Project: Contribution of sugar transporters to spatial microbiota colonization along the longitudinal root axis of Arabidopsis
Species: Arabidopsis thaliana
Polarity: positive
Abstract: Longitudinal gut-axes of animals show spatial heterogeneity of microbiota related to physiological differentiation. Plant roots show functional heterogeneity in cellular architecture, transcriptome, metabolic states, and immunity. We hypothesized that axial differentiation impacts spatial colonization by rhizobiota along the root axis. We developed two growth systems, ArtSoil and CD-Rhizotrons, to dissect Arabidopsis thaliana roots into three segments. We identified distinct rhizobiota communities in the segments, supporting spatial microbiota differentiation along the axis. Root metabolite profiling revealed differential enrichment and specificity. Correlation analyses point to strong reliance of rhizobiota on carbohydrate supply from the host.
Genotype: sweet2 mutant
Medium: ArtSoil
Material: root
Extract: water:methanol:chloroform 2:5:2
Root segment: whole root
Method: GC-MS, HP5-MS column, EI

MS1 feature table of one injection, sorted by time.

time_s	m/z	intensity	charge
885	389.2	6.0e3	-
885	359.1	5.8e3	-
885	168.0	5.8e3	-
885	432.2	5.7e3	-
885	85.1	5.6e3	-
885	198.0	5.4e3	-
885	346.1	5.4e3	-
885	71.1	5.4e3	-
885	286.1	5.2e3	-
885	360.2	5.2e3	1
885	67.0	5.1e3	-
885	271.1	5.0e3	-
885	241.1	4.9e3	-
885	342.1	4.8e3	-
885	112.0	4.7e3	-
885	171.0	4.5e3	-
885	350.1	4.4e3	-
885	154.0	4.1e3	-
885	152.0	4.1e3	-
885	449.2	4.0e3	-
885	480.3	3.9e3	-
885	422.2	3.8e3	-
885	140.0	3.7e3	-
885	420.2	3.7e3	-
885	111.0	3.7e3	-
885	180.0	3.4e3	-
885	258.1	3.2e3	-
885	523.3	3.2e3	-
885	314.1	2.9e3	-
885	98.0	2.9e3	-
885	237.1	2.9e3	-
885	381.1	2.8e3	-
885	182.0	2.8e3	-
885	68.0	2.8e3	-
885	110.0	2.7e3	-
885	450.2	2.4e3	1
885	363.1	2.3e3	-
885	81.0	2.3e3	-
885	348.1	2.2e3	-
885	421.1	2.2e3	-
885	409.2	2.1e3	1
885	255.1	2.1e3	-
885	181.0	2.0e3	-
885	138.0	1.9e3	-
885	253.0	1.9e3	-
885	406.1	1.9e3	-
885	287.0	1.9e3	-
885	423.2	1.8e3	1
885	139.0	1.8e3	-
885	524.3	1.8e3	-
885	166.0	1.7e3	-
885	125.0	1.6e3	-
885	390.2	1.3e4	1
885	345.1	1.2e4	-
885	82.0	8.8e3	-
885	330.1	8.6e3	-
885	248.1	6.3e3	-
885	196.0	4.9e3	-
885	254.1	4.3e3	-
885	328.1	4.2e3	-
885	185.0	3.5e3	-
885	288.1	3.4e3	-
885	434.2	3.2e3	-
885	379.1	3.0e3	1
885	249.1	2.7e3	-
885	284.0	2.3e3	-
885	405.1	2.2e3	-
885	227.1	2.2e3	-
885	481.3	2.1e3	1
885	556.3	2.0e3	1
885	435.2	2.0e3	-
885	408.2	1.9e3	-
885	402.1	1.7e3	-
885	329.1	1.6e3	-
886	199.0	2.2e3	-
888	174.1	8.5e3	-
888	156.1	5.2e3	-
888	317.2	4.9e3	-
888	318.2	2.3e3	-
889	188.0	3.5e3	-
889	140.0	2.9e3	-
889	518.3	1.6e3	1
889	273.1	2.7e3	-
889	154.1	5.3e3	-
889	254.1	2.3e3	-
889	406.1	2.0e3	1
889	271.0	1.6e3	-
889	303.1	5.7e3	1
892	316.0	1.7e3	-
892	299.2	4.8e3	-
894	210.1	4.5e3	-
894	228.1	2.9e3	-
894	324.1	2.7e3	1
894	155.0	2.3e3	-
894	221.1	1.1e4	1
894	214.1	1.0e4	-
894	306.1	8.8e3	-
894	244.1	5.6e3	-
894	242.1	5.3e3	-
894	83.0	5.2e3	-
894	216.1	4.6e3	-
894	132.0	4.5e3	-
894	116.0	4.5e3	-
894	215.1	4.2e3	-
894	347.2	3.9e3	1
894	270.1	3.6e3	1
894	333.1	3.2e3	-
894	113.0	3.0e3	-
894	114.0	3.0e3	-
894	97.0	3.0e3	-
894	142.0	3.0e3	-
894	265.0	2.5e3	1
894	128.0	2.4e3	-
894	154.0	2.3e3	-
894	196.0	2.2e3	-
894	156.0	2.2e3	-
894	151.0	2.2e3	-
894	99.0	2.1e3	-
894	182.0	2.0e3	-
894	88.0	2.0e3	-
894	260.1	1.9e3	-
894	349.1	1.6e3	-
895	130.0	1.3e4	-
895	190.1	1.3e4	-
895	231.1	1.2e4	-
895	163.0	1.2e4	1
895	100.0	1.2e4	-
895	177.1	1.1e4	-
895	234.1	1.0e4	-
895	101.0	9.9e3	-
895	143.0	8.8e3	1
895	268.1	8.1e3	-
895	278.1	7.9e3	-
895	203.1	7.5e3	-
895	376.2	7.5e3	1
895	175.0	7.5e3	1
895	186.1	7.4e3	-
895	274.1	7.3e3	-
895	337.2	7.0e3	1
895	102.0	6.5e3	-
895	172.1	6.5e3	-
895	300.1	6.3e3	1
895	246.1	6.0e3	-
895	245.1	6.0e3	-
895	243.1	6.0e3	-
895	169.0	5.7e3	-
895	173.0	5.2e3	-
895	273.1	5.1e3	-
895	365.1	4.6e3	1
895	145.0	4.5e3	-
895	247.1	4.4e3	-
895	279.1	4.2e3	-
895	302.1	4.0e3	-
895	269.1	4.0e3	-
895	275.1	3.9e3	-
895	262.1	3.6e3	-
895	332.1	3.3e3	-
895	259.0	3.2e3	-
895	344.1	3.1e3	-
895	188.1	3.1e3	-
895	187.0	3.0e3	-
895	178.0	2.9e3	-
895	87.0	2.8e3	-
895	342.1	2.8e3	-
895	304.1	2.7e3	-
895	96.0	2.6e3	-
895	464.2	2.5e3	1
895	106.0	2.5e3	-
895	84.0	2.4e3	-
895	174.0	2.4e3	-
895	364.1	2.2e3	-
895	200.0	2.0e3	-
895	141.0	2.0e3	-
895	390.1	1.9e3	1
895	358.1	1.9e3	-
895	170.0	1.7e3	-
895	334.1	1.7e3	-
895	317.1	1.7e3	-
895	303.1	1.7e3	-
895	241.0	1.6e3	-
895	379.1	1.6e3	1
895	179.0	1.6e3	-
895	168.0	1.6e3	-
895	232.1	4.3e3	-
895	115.0	3.8e3	-
895	331.1	3.2e3	-
895	209.0	2.5e3	-
895	374.1	2.5e3	-
895	61.0	2.2e3	-
895	276.1	2.1e3	-
895	480.2	1.9e3	-
895	343.0	1.8e3	-
895	261.0	1.8e3	-
895	248.0	1.7e3	-
896	328.1	4.7e3	1
896	202.1	9.9e3	-
897	280.1	2.2e3	-
898	245.0	2.8e3	-
898	262.0	1.8e3	-
898	390.1	1.5e3	1
899	299.2	2.3e3	-
900	204.1	7.3e3	-
901	244.0	7.2e3	-
901	205.1	9.7e3	1
901	319.1	7.6e3	1
905	319.1	2.9e3	1
905	160.0	2.2e3	-
905	333.1	5.6e3	-
906	334.1	2.5e3	-
906	332.1	1.1e4	-
906	205.1	4.9e3	-
908	281.0	6.3e3	-
908	429.1	3.0e3	1
908	503.1	2.8e3	1
908	282.0	2.2e3	-
908	221.1	3.6e3	-
908	341.0	2.4e3	1
908	355.0	2.4e3	-
910	72.0	2.9e3	-
910	157.0	2.1e3	-
910	169.0	2.6e3	-
910	243.1	2.5e3	-
910	332.1	2.3e3	-
910	361.1	7.6e3	1
910	204.1	5.0e3	-
910	189.0	2.8e3	-
910	170.0	1.8e3	-
911	129.0	3.8e3	-
911	271.1	2.3e3	-
911	319.1	1.8e3	-
917	246.0	1.7e3	-
917	227.0	3.4e3	-
917	353.1	1.9e3	1
917	227.1	3.6e3	-
919	333.1	3.5e3	-
920	292.1	2.6e3	-
920	103.0	8.0e3	-
920	157.0	3.2e3	-
920	169.0	3.1e3	-
920	130.0	2.3e3	-
920	170.0	1.8e3	-
920	331.1	1.6e3	-
920	361.2	7.5e3	1
920	305.1	4.0e3	-
920	319.1	4.0e3	1
920	231.1	3.2e3	-
920	243.1	3.1e3	-
920	332.1	3.0e3	-
920	143.0	2.4e3	-
920	271.1	2.3e3	-
920	221.1	2.3e3	-
920	244.0	1.9e3	-
920	161.0	1.7e3	-
920	129.0	7.8e3	-
920	189.0	6.5e3	-
920	203.1	2.3e3	-
920	190.0	2.2e3	-
920	435.1	1.8e3	1
920	113.0	1.7e3	-
923	157.0	2.1e3	-
923	247.1	1.7e3	-
924	291.1	3.0e3	-
926	263.1	2.0e3	-
926	209.0	1.6e3	-
926	203.0	2.0e3	-
926	237.1	5.8e3	-
926	175.1	3.2e3	-
926	333.1	2.9e3	1
926	348.2	2.9e3	1
926	423.2	2.0e3	1
926	382.1	1.9e3	1
926	279.1	1.7e3	1
926	238.0	1.7e3	-
927	161.0	2.7e3	1
927	277.1	1.8e3	-
928	211.0	2.9e3	1
928	243.0	2.3e3	-
928	201.1	2.1e3	-
929	447.1	1.9e3	-
930	332.1	2.5e3	-
930	327.0	1.7e3	-
930	411.1	1.8e3	1
932	117.0	1.4e4	1
932	116.1	7.1e3	-
932	101.0	3.5e3	-
932	161.0	4.2e3	-
932	361.2	2.8e3	1
932	286.2	1.0e4	1
932	160.1	2.3e3	-
933	102.0	2.2e3	-
933	129.0	8.3e3	-
933	331.1	5.3e3	-
933	229.1	5.2e3	-
933	291.1	3.2e3	-
933	423.2	2.2e3	-
933	189.1	1.1e4	-
933	307.1	1.1e4	1
933	204.1	8.9e3	-
933	359.1	8.6e3	1
933	277.1	8.3e3	-
933	191.0	7.0e3	1
933	157.0	6.0e3	-
933	221.1	5.9e3	-
933	143.0	4.8e3	-
933	190.0	3.5e3	-
933	278.1	3.3e3	-
933	345.1	3.1e3	1
933	245.1	3.0e3	-
933	220.1	2.8e3	-
933	332.1	2.0e3	-
933	230.1	2.0e3	-
933	231.0	1.9e3	-
933	379.1	1.6e3	1
933	433.2	8.0e3	1
933	435.2	5.7e3	1
933	406.1	1.8e3	-
933	279.1	1.8e3	1
933	523.2	1.8e3	1
933	407.1	1.6e3	1
935	297.0	2.2e3	1
935	270.2	3.0e3	-
935	295.1	2.4e3	-
935	281.0	2.4e3	-
936	140.0	8.4e3	-
936	170.0	1.6e3	-
937	246.1	3.4e3	-
937	290.0	1.8e3	-
938	113.0	2.9e3	-
938	84.1	1.0e4	-
938	227.1	9.2e3	1
938	109.1	8.9e3	-
938	188.1	6.9e3	-
938	112.1	6.7e3	-
938	135.1	5.6e3	1
938	115.0	5.0e3	-
938	195.1	4.8e3	-
938	107.1	4.5e3	-
938	96.1	4.4e3	-
938	82.1	3.8e3	-
938	87.0	3.6e3	-
938	86.0	3.5e3	-
938	123.0	3.3e3	-
938	182.1	3.0e3	-
938	209.1	2.5e3	-
938	88.0	2.1e3	-
938	168.1	1.9e3	-
938	200.1	1.6e3	-
938	134.0	1.4e4	-
938	229.1	1.4e4	-
938	67.1	1.3e4	-
938	171.1	1.3e4	-
938	111.1	1.2e4	-
938	72.1	1.1e4	-
938	257.1	1.1e4	-
938	271.2	1.1e4	1
938	71.1	1.1e4	-
938	105.0	1.0e4	-
938	61.0	1.0e4	1
938	89.0	1.0e4	-
938	299.2	8.6e3	1
938	99.1	8.4e3	-
938	85.1	7.9e3	-
938	70.1	7.2e3	-
938	215.1	7.1e3	-
938	173.0	7.0e3	-
938	241.1	6.4e3	1
938	157.0	5.8e3	-
938	199.1	5.6e3	-
938	213.1	5.6e3	1
938	101.0	5.3e3	-
938	93.0	5.3e3	-
938	283.2	5.0e3	1
938	121.0	4.5e3	-
938	189.0	4.4e3	-
938	230.1	4.3e3	-
938	174.1	4.2e3	-
938	219.1	4.2e3	-
938	154.1	4.1e3	-
938	125.1	4.0e3	-
938	255.1	3.9e3	-
938	216.1	3.9e3	-
938	327.2	3.8e3	-
938	144.1	3.8e3	-
938	68.0	3.7e3	-
938	258.1	3.7e3	-
938	91.1	3.6e3	-
938	231.1	3.4e3	-
938	172.0	3.2e3	-
938	311.2	3.0e3	-
938	155.0	2.9e3	-
938	139.1	2.8e3	-
938	141.0	2.6e3	-
938	153.1	2.4e3	-
938	163.0	2.3e3	-
938	170.0	1.8e3	-
938	167.1	1.8e3	-
938	137.0	1.8e3	-
938	90.0	1.7e3	-
938	196.0	1.6e3	-
938	204.1	9.2e3	-
